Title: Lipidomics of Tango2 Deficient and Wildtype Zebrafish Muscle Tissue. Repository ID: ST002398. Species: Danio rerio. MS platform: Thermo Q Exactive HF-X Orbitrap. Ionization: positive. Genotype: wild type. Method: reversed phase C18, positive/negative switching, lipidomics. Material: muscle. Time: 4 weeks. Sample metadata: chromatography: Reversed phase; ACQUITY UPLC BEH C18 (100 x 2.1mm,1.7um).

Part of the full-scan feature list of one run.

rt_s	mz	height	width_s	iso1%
715	845.712	4.5e7	8	54
715	430.131	2.3e7	144	-
715	663.454	1.7e7	37	-
715	359.258	1.6e7	7	-
715	619.566	1.5e7	8	48
715	633.544	7.7e6	9	47
715	592.567	7.6e6	8	-
715	678.571	7.5e6	15	-
715	659.594	6.3e6	12	-
715	607.392	4.4e6	37	-
715	943.743	2.5e6	5	-
715	663.641	2.2e6	7	-
717	387.290	3.2e7	7	26
717	591.497	2.2e7	8	45
717	601.540	1.9e7	8	39
717	621.546	1.6e7	8	48
717	586.541	1.2e7	8	-
717	595.530	1.0e7	8	40
717	613.461	9.7e6	7	-
717	1212.037	7.8e6	7	-
717	649.517	6.4e6	8	46
717	644.563	5.6e6	8	-
717	884.674	5.4e6	9	55
717	668.618	5.3e6	43	-
717	1238.051	5.1e6	7	-
717	939.847	4.7e6	9	69
717	874.631	4.2e6	5	-
717	411.347	4.0e6	7	-
717	1197.065	3.8e6	5	-
717	833.759	2.2e6	15	-
718	775.670	3.6e7	5	58
718	588.572	3.6e7	8	31
718	704.559	3.3e7	8	47
718	589.556	3.2e7	7	44
718	837.685	2.3e7	7	53
718	392.293	2.2e7	7	22
718	633.486	2.2e7	7	36
718	752.557	1.8e7	7	49
718	659.502	1.5e7	9	50
718	628.563	1.3e7	7	-
718	1461.147	1.1e7	5	-
718	640.625	8.0e6	5	-
718	824.661	7.9e6	7	-
718	294.316	7.7e6	8	-
718	627.556	7.4e6	5	-
718	736.581	7.1e6	8	-
718	593.457	6.4e6	7	-
718	563.540	5.8e6	5	-
718	265.253	5.6e6	7	-
718	311.258	5.0e6	9	-
718	564.571	4.4e6	7	-
718	622.614	4.0e6	9	-
718	340.358	3.4e6	5	-
718	439.378	3.0e6	7	-
718	383.316	2.5e6	5	-
718	965.864	2.4e6	9	-
719	880.681	2.3e7	15	45
719	626.609	1.5e7	7	42
719	776.613	7.3e6	7	53
719	806.630	7.3e6	5	-
719	365.305	6.3e6	7	-
719	753.645	4.3e6	5	-
719	882.720	3.5e6	24	-
719	467.410	2.9e6	7	-
721	866.663	4.7e7	7	55
721	696.650	3.0e7	7	41
721	864.646	2.9e7	8	55
721	826.671	2.3e7	11	54
721	629.550	2.2e7	9	45
721	678.640	1.7e7	8	47
721	858.704	1.4e7	7	59
721	756.591	1.4e7	9	45
721	837.602	1.3e7	7	-
721	567.441	1.0e7	5	44
721	801.687	9.1e6	5	-
721	972.734	8.5e6	8	65
721	882.656	8.3e6	4	78
721	677.572	7.6e6	5	-
721	853.574	5.5e6	8	-
721	880.621	5.5e6	5	-
721	670.546	4.7e6	11	-
721	649.661	4.4e6	8	-
721	848.616	4.4e6	5	-
721	537.394	4.3e6	5	-
721	1107.028	3.2e6	29	-
722	838.630	3.6e7	9	55
722	812.616	2.7e7	7	-
722	762.638	1.4e7	8	52
722	954.726	1.1e7	8	58
722	1632.291	1.1e7	7	110
722	823.662	8.9e6	5	-
722	1658.302	8.3e6	8	88
722	796.641	6.4e6	5	-
722	591.569	6.3e6	8	-
722	733.590	4.6e6	11	-
722	1574.429	3.5e6	100	-
722	798.653	3.1e6	13	-
723	854.667	4.5e7	9	54
723	1042.724	3.2e7	7	66
723	337.274	3.0e7	8	24
723	1026.751	1.1e7	5	71
723	930.694	1.0e7	7	61
723	1837.387	8.5e6	5	-
723	1058.699	7.6e6	5	88
723	1635.318	3.1e6	8	-
725	652.624	5.1e7	13	47
725	832.688	5.0e7	8	53
725	1629.327	2.3e7	5	100
725	1604.317	1.5e7	5	56
725	1681.359	1.5e7	7	96
725	1833.422	1.2e7	5	129
725	871.574	1.2e7	7	56
725	669.629	1.1e7	12	-
725	928.709	9.0e6	7	75
725	947.912	8.5e6	9	70
725	946.719	7.5e6	8	59
725	1684.324	6.6e6	7	96
725	218.838	6.5e6	14	-
725	932.710	5.8e6	9	-
725	874.690	5.3e6	9	-
725	296.295	4.9e6	11	-
725	832.241	4.6e6	5	84
725	616.603	4.1e6	5	-
725	761.625	3.5e6	17	-
725	926.742	2.7e6	5	-
725	243.288	2.5e6	64	-
726	1626.364	4.3e7	7	100
726	967.880	3.0e7	9	75
726	795.676	2.6e7	8	54
726	851.639	2.4e7	7	52
726	890.661	2.2e7	9	44
726	848.661	2.1e7	11	51
726	646.613	1.6e7	12	46
726	776.589	1.3e7	5	57
726	782.608	1.1e7	7	57
726	386.342	6.1e6	16	-
726	1277.356	4.0e6	122	-
726	906.636	3.9e6	7	-
726	949.870	2.9e6	5	-
726	387.345	2.7e6	5	-
727	904.680	2.1e7	6	55
727	642.580	1.1e7	6	-
727	1068.740	1.0e7	5	70
727	1655.343	7.3e6	9	109
727	584.577	4.8e6	5	-
727	1354.372	2.3e6	50	-
729	602.587	5.4e7	8	42
729	608.598	4.0e7	6	41
729	590.587	2.7e7	6	47
729	1600.351	1.9e7	6	107
729	327.289	1.5e7	14	25
729	565.520	1.4e7	16	38
729	653.551	1.4e7	8	45
729	670.579	9.9e6	6	-
729	675.533	8.9e6	6	-
729	630.580	8.1e6	5	-
729	916.674	6.9e6	8	63
729	688.588	6.6e6	8	-
729	693.544	5.4e6	6	-
729	852.685	4.7e6	5	-
729	637.628	3.2e6	8	-
729	1649.449	2.7e6	109	-
730	822.644	5.1e7	6	51
730	918.695	3.8e7	8	54
730	620.598	2.8e7	8	40
730	591.535	2.5e7	17	42
730	794.680	2.5e7	10	-
730	800.662	2.1e7	8	41
730	800.617	1.7e7	8	48
730	1574.334	1.7e7	5	105
730	769.659	1.7e7	6	57
730	718.574	1.7e7	8	46
730	825.624	1.4e7	6	-
730	750.577	1.3e7	6	49
730	734.605	7.5e6	5	-
730	654.637	4.6e6	6	-
730	965.863	2.6e6	58	-
730	1724.467	2.2e6	38	-
731	616.564	4.5e7	6	39
731	863.617	4.4e7	6	55
731	593.457	3.8e7	6	40
731	264.269	3.5e7	12	20
731	236.237	3.0e7	8	20
731	594.582	2.9e7	6	45
731	558.561	2.8e7	6	39
731	841.635	2.3e7	6	-
731	879.591	2.1e7	6	57
731	668.593	1.9e7	6	52
731	565.426	1.9e7	8	41
731	389.305	1.7e7	8	28
731	659.598	1.4e7	8	44
731	806.669	1.1e7	5	-
731	563.410	1.0e7	5	40
731	1195.170	8.4e6	5	-
731	875.715	7.0e6	13	76
731	632.534	6.0e6	13	-
731	546.562	4.7e6	5	-
731	835.605	4.3e6	13	-
731	850.707	2.5e6	5	-
731	340.357	2.5e6	6	-
731	1647.452	2.2e6	14	-
732	633.582	3.3e7	9	46
732	1266.133	3.2e7	8	89
732	600.590	3.2e7	6	46
732	865.718	2.8e7	7	55
732	664.588	1.4e7	8	-
732	1246.161	7.0e6	12	99
732	591.442	6.5e6	7	-
732	363.290	6.0e6	5	-
732	292.300	5.2e6	5	-
732	659.560	4.5e6	9	56
732	914.691	4.4e6	6	-
732	900.699	3.9e6	9	-
732	1796.488	3.0e6	91	-
732	883.723	2.5e6	8	-
734	774.601	4.7e7	9	48
734	920.710	4.1e7	9	59
734	630.618	3.9e7	8	45
734	810.686	2.9e7	5	62
734	848.636	1.4e7	5	49
734	826.632	9.9e6	22	35
734	612.610	7.2e6	7	49
734	369.337	3.7e6	14	-
734	924.706	3.4e6	7	-
734	467.374	2.4e6	9	-
735	655.567	4.4e7	7	42
735	677.547	1.5e7	5	41
735	744.590	1.3e7	16	44
735	631.528	1.0e7	13	-
735	996.742	1.0e7	8	54
735	818.693	9.3e6	7	-
735	637.555	8.6e6	7	-
735	685.622	7.6e6	82	40
735	672.594	6.0e6	8	-
735	661.575	5.0e6	5	-
735	932.733	3.0e6	7	-
735	493.389	2.9e6	9	-
735	778.539	2.3e6	12	-
736	829.708	3.0e7	13	-
736	851.702	2.8e7	7	-
736	846.661	1.8e7	7	58
736	654.617	1.0e7	5	46
736	626.573	7.2e6	16	40
736	822.683	7.1e6	12	-
736	850.688	4.5e6	8	-
736	835.716	4.1e6	11	-
736	605.513	3.6e6	10	-
738	604.603	3.4e7	7	41
738	680.597	1.8e7	5	42
738	791.685	1.6e7	11	-
738	669.544	1.6e7	12	50
738	664.622	1.5e7	5	-
738	631.566	1.3e7	7	47
738	710.667	1.0e7	11	44
738	658.614	9.9e6	7	-
738	586.593	6.9e6	5	-
738	692.656	6.2e6	12	47
738	864.730	5.2e6	5	-
738	872.723	4.5e6	12	-
738	351.290	4.4e6	5	-
738	878.661	4.1e6	7	-
738	782.626	3.8e6	8	-
738	685.516	2.8e6	9	-
739	407.316	4.1e7	7	27
739	616.604	3.9e7	13	43
739	784.667	2.8e7	7	51
739	673.576	2.2e7	7	44
739	539.410	9.7e6	9	38
739	333.279	8.4e6	7	-
739	859.726	8.1e6	13	-
739	720.556	2.7e6	21	-
740	944.711	3.1e7	7	60
740	797.673	2.1e7	13	-
740	855.592	7.4e6	16	56
740	852.643	6.7e6	8	-
740	872.677	6.5e6	9	64
740	654.578	6.2e6	8	-
740	1034.758	5.9e6	5	-
740	695.559	3.4e6	12	-
740	690.603	3.2e6	13	-
740	842.714	2.5e6	7	-
740	657.544	2.3e6	11	-
742	846.704	4.7e7	7	50
742	972.743	4.6e7	8	68
742	882.694	3.3e7	9	59
742	852.711	2.2e7	16	72
742	648.629	2.1e7	9	43
742	614.587	2.0e7	7	45
742	839.615	1.6e7	17	57
742	889.634	1.1e7	7	52
742	642.617	7.0e6	16	40
742	619.473	6.7e6	7	-
742	617.550	6.7e6	11	42
742	638.607	6.6e6	9	48
742	268.264	5.3e6	13	-
742	942.723	4.8e6	5	-
742	278.284	4.6e6	9	-
742	905.608	4.5e6	15	-
742	340.358	4.5e6	7	-
742	632.598	4.3e6	5	-
742	688.621	3.5e6	7	-
742	672.646	3.2e6	8	-
743	596.598	4.3e7	7	40
743	772.274	3.6e7	7	71
743	250.253	3.6e7	7	16
743	630.580	2.8e7	8	38
743	578.588	2.8e7	7	43
743	833.712	2.8e7	13	52
743	608.598	2.4e7	7	43
743	614.608	2.4e7	7	38
743	572.577	2.2e7	7	42
743	361.274	1.3e7	7	25
743	848.737	1.0e7	5	-
743	560.577	5.7e6	7	-
743	675.590	5.6e6	8	-
743	887.685	4.8e6	9	-
743	269.227	4.3e6	8	-
743	660.629	3.3e6	15	-
743	812.669	2.9e6	5	-
743	353.305	2.9e6	13	-
743	819.649	2.2e6	7	-
744	918.695	5.6e7	7	62
744	910.693	3.7e7	8	61
744	567.442	3.3e7	7	40
744	310.311	2.6e7	8	23
744	649.573	2.4e7	12	42
744	844.651	2.1e7	8	36
744	877.729	7.8e6	19	76
744	309.326	6.9e6	8	-
744	908.712	5.9e6	15	72
744	915.649	5.5e6	7	53
744	717.602	5.2e6	4	-
744	705.500	2.5e6	11	-
746	640.625	3.7e7	7	44
746	776.653	2.3e7	7	48
746	622.614	2.2e7	8	50
746	822.720	1.6e7	7	52
746	727.567	1.1e7	7	-
746	656.596	5.1e6	11	-
746	646.636	4.9e6	12	-
746	998.753	4.7e6	8	65
746	651.650	2.3e6	8	-
747	796.669	4.0e7	13	-
747	823.667	3.5e7	7	56
747	807.693	2.2e7	8	45
747	634.614	1.6e7	15	42
747	947.912	1.2e7	9	73
747	713.570	1.0e7	5	39
747	783.676	6.3e6	7	-
747	813.598	3.5e6	13	-
748	967.881	4.6e7	8	67
748	665.598	2.1e7	67	65
748	657.582	9.3e6	7	48
748	758.634	6.0e6	4	-
748	853.638	4.8e6	8	-
748	1025.933	4.5e6	8	80
748	858.720	2.8e6	10	-
748	1068.994	2.4e6	18	87
748	639.579	2.3e6	20	-
750	661.577	3.9e7	5	48
750	384.326	1.1e7	31	-
750	911.753	9.2e6	28	-
750	884.735	9.0e6	11	70
750	906.260	8.9e6	7	-
750	907.260	8.3e6	7	79
750	806.688	6.9e6	12	-
750	898.692	6.7e6	7	81
750	906.693	5.4e6	7	-
750	683.560	4.5e6	5	-
750	624.629	4.2e6	11	-
750	949.871	3.5e6	7	89
750	790.561	2.7e6	42	-
750	913.766	2.7e6	20	-
751	1022.758	5.5e7	8	69
751	881.606	5.2e7	8	60
751	916.703	1.7e7	8	69
751	631.565	1.5e7	9	52
751	667.613	1.2e7	139	-
751	701.620	1.2e7	119	-
751	902.724	6.3e6	15	70
751	901.701	6.2e6	7	-
751	606.617	5.3e6	7	-
751	850.665	5.0e6	8	-
751	563.540	4.0e6	5	-
753	591.441	5.2e7	7	38
753	647.459	3.4e7	7	43
753	942.717	1.9e7	7	65
753	758.606	1.6e7	9	45
753	367.321	1.5e7	8	29
753	928.736	8.8e6	7	73
753	927.718	6.3e6	7	-
753	963.907	4.5e6	72	-
753	934.754	4.4e6	42	56
753	689.717	3.1e6	10	-
753	1428.391	2.8e6	97	-
754	339.289	4.0e7	8	22
754	579.535	3.0e7	11	45
754	640.587	2.9e7	8	40
754	780.554	1.8e7	6	44
754	313.274	1.6e7	11	26
